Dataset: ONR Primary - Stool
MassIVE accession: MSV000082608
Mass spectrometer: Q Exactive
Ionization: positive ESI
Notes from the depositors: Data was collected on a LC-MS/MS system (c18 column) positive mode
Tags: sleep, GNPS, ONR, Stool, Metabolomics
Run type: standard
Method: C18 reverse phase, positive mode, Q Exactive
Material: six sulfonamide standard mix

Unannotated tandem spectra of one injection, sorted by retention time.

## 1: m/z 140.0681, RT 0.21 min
[56.965,132] [57.935,193] [74.097,668] [80.945,203] [82.014,170] [100.024,909] [116.966,850] [116.972,834] [118.035,322] [140.068,999]

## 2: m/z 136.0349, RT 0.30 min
[75.936,90] [76.933,125] [84.960,114] [94.944,46] [97.008,142] [99.003,158] [113.019,397] [117.959,109] [122.019,999] [136.035,287]

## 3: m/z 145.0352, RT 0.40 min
[84.960,320] [97.008,104] [102.970,49] [104.009,23] [113.964,21] [116.966,34] [121.966,52] [122.019,999] [130.982,130] [145.035,25]

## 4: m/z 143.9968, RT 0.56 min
[56.965,22] [78.997,33] [84.960,999] [97.008,140] [102.013,20] [102.970,200] [120.024,293] [120.981,78] [121.966,32] [122.019,685]

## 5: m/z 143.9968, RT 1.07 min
[78.997,30] [84.960,999] [97.008,130] [102.013,25] [102.970,184] [120.024,299] [120.981,64] [121.966,35] [122.019,540]

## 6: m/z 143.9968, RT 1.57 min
[78.997,35] [84.960,999] [97.008,126] [102.013,20] [102.970,188] [120.024,305] [120.981,59] [121.966,24] [122.019,537]

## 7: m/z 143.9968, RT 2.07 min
[56.965,31] [78.997,36] [79.018,26] [84.960,999] [97.008,193] [102.970,193] [120.024,420] [120.981,85] [121.966,55] [122.019,874]

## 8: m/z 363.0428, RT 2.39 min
[84.960,55] [112.060,34] [115.970,35] [208.039,245] [226.050,56] [317.038,60] [335.048,298] [353.060,999] [354.062,72] [363.042,373]

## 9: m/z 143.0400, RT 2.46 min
[60.958,73] [78.997,60] [79.018,44] [84.960,611] [97.008,259] [102.013,57] [102.970,113] [120.024,999] [120.981,42]

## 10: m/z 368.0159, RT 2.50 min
[223.150,35] [229.210,41] [272.001,71] [326.989,176] [345.000,999] [363.010,216]

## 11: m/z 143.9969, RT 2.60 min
[60.958,35] [78.997,49] [84.960,840] [97.008,233] [102.970,184] [104.009,33] [120.024,496] [120.981,71] [121.966,59] [122.019,999]

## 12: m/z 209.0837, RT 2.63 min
[84.960,999] [85.963,21] [102.970,135] [120.981,25] [125.987,93] [143.997,195] [149.060,33] [181.089,21] [209.084,76]

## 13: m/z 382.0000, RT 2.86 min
[96.931,25] [148.949,27] [340.978,152] [353.403,35] [358.989,999] [359.991,38] [377.000,179] [377.999,39]

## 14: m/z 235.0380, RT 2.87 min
[91.912,34] [200.069,202] [218.010,44] [235.038,999]

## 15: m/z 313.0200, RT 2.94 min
[65.039,125] [68.050,34] [93.033,175] [108.044,79] [120.044,261] [130.017,135] [136.039,336] [138.054,65] [148.051,232] [184.006,999]

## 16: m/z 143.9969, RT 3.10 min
[60.958,54] [78.997,52] [79.018,126] [84.960,636] [97.008,213] [102.970,141] [120.024,432] [120.981,42] [121.966,81] [122.019,999]

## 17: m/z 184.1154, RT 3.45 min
[60.958,297] [81.070,148] [84.960,999] [95.016,170] [101.984,107] [102.970,156] [119.995,43] [143.997,194] [161.099,103] [162.008,96]

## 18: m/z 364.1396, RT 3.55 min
[91.913,76] [176.107,121] [204.102,112] [206.930,79] [222.113,149] [253.926,64] [364.140,999]

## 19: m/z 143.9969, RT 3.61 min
[60.958,72] [78.997,46] [79.018,189] [84.960,546] [88.023,109] [97.008,199] [102.970,98] [120.024,417] [121.966,107] [122.019,999]

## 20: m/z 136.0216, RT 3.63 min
[91.054,40] [109.076,95] [136.022,999]

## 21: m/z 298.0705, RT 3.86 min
[55.023,167] [61.005,182] [102.902,177] [158.927,194] [159.820,191] [232.928,999] [233.930,292] [250.938,346] [298.072,374]

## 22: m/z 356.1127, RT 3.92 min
[76.903,69] [90.976,87] [298.071,639] [328.082,110] [356.113,999]

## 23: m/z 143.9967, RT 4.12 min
[60.958,78] [79.018,143] [84.960,440] [88.023,96] [97.008,186] [102.970,99] [120.024,310] [120.981,33] [121.966,166] [122.019,999]

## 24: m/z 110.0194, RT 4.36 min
[69.045,27] [72.938,21] [77.999,105] [86.007,23] [87.004,999] [96.009,83]

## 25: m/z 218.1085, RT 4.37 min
[202.078,29] [203.085,319] [204.089,26] [218.109,999]

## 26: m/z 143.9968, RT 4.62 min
[60.958,81] [62.929,62] [79.018,340] [84.960,416] [88.023,159] [97.008,190] [102.970,81] [120.023,291] [121.966,363] [122.019,999]

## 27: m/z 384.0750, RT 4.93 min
[152.918,45] [292.085,76] [316.085,296] [323.868,46] [328.085,202] [346.096,175] [384.075,999]

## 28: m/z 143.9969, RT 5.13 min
[62.929,156] [70.013,104] [79.018,602] [84.960,400] [88.023,268] [97.008,151] [102.970,85] [120.024,219] [121.966,870] [122.019,999]

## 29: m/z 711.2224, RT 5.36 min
[276.090,49] [298.075,27] [316.085,137] [328.085,26] [334.096,43] [346.095,27] [370.060,56] [398.091,999] [399.094,82] [416.102,250]

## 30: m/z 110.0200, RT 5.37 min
[72.937,29] [77.999,111] [86.006,27] [87.004,999] [88.004,32] [90.948,24] [96.009,105]
